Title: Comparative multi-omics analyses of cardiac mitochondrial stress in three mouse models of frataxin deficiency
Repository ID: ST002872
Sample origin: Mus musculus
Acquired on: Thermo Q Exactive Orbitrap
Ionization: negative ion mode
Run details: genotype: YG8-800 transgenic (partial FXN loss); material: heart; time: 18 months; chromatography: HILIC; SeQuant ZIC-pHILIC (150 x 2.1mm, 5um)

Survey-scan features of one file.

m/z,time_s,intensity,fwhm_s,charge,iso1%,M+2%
155.002,929,8.9e5,26,-,-,-
149.994,941,2.6e6,144,-,-,-
109.004,941,1.5e6,142,-,-,-
89.024,946,2.0e6,15,-,-,-
173.104,949,2.7e6,18,1,7,-
255.107,949,3.3e5,20,-,-,-
155.002,951,7.9e5,5,-,-,-
89.024,953,1.9e6,5,-,-,-
116.072,954,3.6e5,182,-,-,-
89.024,957,1.9e6,8,-,-,-
155.002,965,8.1e5,18,-,-,-
89.024,969,1.9e6,23,-,-,-
155.002,976,7.9e5,11,-,-,-
124.007,978,1.4e6,5,-,-,-
146.046,978,3.4e5,5,-,-,-
89.024,984,1.9e6,7,-,-,-
155.002,986,7.7e5,7,-,-,-
272.883,996,7.0e5,42,-,-,-
134.895,996,4.1e5,71,-,-,-
194.906,997,4.5e6,74,-,-,-
195.906,1000,7.3e5,73,1,8,3
89.024,1001,1.9e6,9,-,-,-
121.029,1008,3.5e5,187,-,-,-
89.024,1010,1.9e6,8,-,-,-
155.002,1025,8.4e5,67,-,-,-
172.958,1025,3.7e5,149,-,-,-
116.928,1036,2.1e6,83,-,-,-
89.024,1047,1.9e6,24,-,-,-
89.024,1070,1.9e6,19,-,-,-
99.006,1070,3.7e5,100,-,-,-
155.002,1074,8.1e5,27,-,-,-
146.966,1074,3.1e5,61,-,-,-
141.017,1079,5.8e6,93,1,5,1
221.025,1079,1.5e6,149,1,7,-
179.014,1079,1.2e6,152,-,-,-
75.009,1082,9.8e5,292,-,-,-
98.025,1083,1.2e6,6,-,-,-
98.025,1089,1.3e6,8,-,-,-
83.025,1091,1.3e6,19,-,-,-
98.025,1097,1.4e6,5,-,-,-
122.036,1101,3.2e5,29,-,-,-
83.025,1108,1.5e6,23,-,-,-
106.041,1108,9.7e5,26,-,-,-
96.970,1109,5.1e5,29,-,-,-
146.966,1115,1.5e6,19,-,-,-
221.025,1115,1.2e6,15,1,6,-
179.014,1115,5.7e5,16,-,-,-
98.025,1121,8.0e6,7,-,-,-
83.025,1121,7.6e6,7,-,-,-
92.011,1121,9.6e5,24,-,-,-
234.976,1128,3.5e5,13,-,-,-
83.025,1129,5.1e6,10,-,-,-
103.004,1130,1.5e6,30,-,-,-
72.993,1130,1.3e6,34,-,-,-
169.025,1130,3.0e5,34,-,-,-
117.019,1134,2.7e6,32,1,5,-
133.014,1134,1.8e6,25,1,4,-
115.004,1134,4.1e5,34,-,-,-
75.009,1135,4.3e6,27,-,-,-
84.009,1135,2.7e6,34,-,-,-
76.988,1135,1.6e6,25,-,-,-
103.999,1137,3.9e5,28,-,-,-
130.014,1138,7.3e5,34,-,-,-
98.025,1144,1.0e7,23,1,5,-
88.988,1144,5.6e5,29,-,-,-
106.041,1145,1.2e7,6,-,-,-
114.020,1145,3.0e6,34,1,5,-
96.009,1145,1.9e6,33,1,4,-
100.004,1145,1.6e6,33,-,-,-
102.020,1145,1.5e6,34,-,-,-
93.009,1145,1.5e6,9,-,-,-
112.004,1145,1.3e6,34,1,5,-
153.030,1145,1.0e6,33,-,-,-
109.004,1145,9.9e5,33,-,-,-
126.020,1145,9.6e5,33,-,-,-
94.005,1145,7.6e5,11,-,-,-
91.004,1145,7.6e5,34,-,-,-
127.015,1145,7.5e5,34,-,-,-
132.030,1145,7.4e5,34,-,-,-
167.046,1145,7.0e5,9,-,-,-
139.015,1145,6.4e5,33,-,-,-
124.015,1145,6.2e5,33,-,-,-
144.030,1145,5.4e5,34,-,-,-
90.020,1145,5.4e5,34,-,-,-
156.041,1145,5.1e5,9,-,-,-
171.041,1145,4.6e5,33,-,-,-
97.004,1145,4.3e5,33,-,-,-
118.015,1145,4.0e5,34,-,-,-
154.026,1145,3.9e5,10,-,-,-
130.051,1145,3.8e5,10,-,-,-
131.046,1145,3.8e5,9,-,-,-
112.999,1145,3.7e5,35,-,-,-
166.026,1145,3.7e5,9,-,-,-
121.004,1145,3.2e5,33,-,-,-
90.010,1145,3.1e5,10,-,-,-
83.025,1147,8.2e6,7,-,-,-
73.017,1147,2.3e6,26,-,-,-
85.004,1147,2.0e6,34,-,-,-
88.004,1147,9.2e5,62,-,-,-
115.015,1147,7.5e5,34,-,-,-
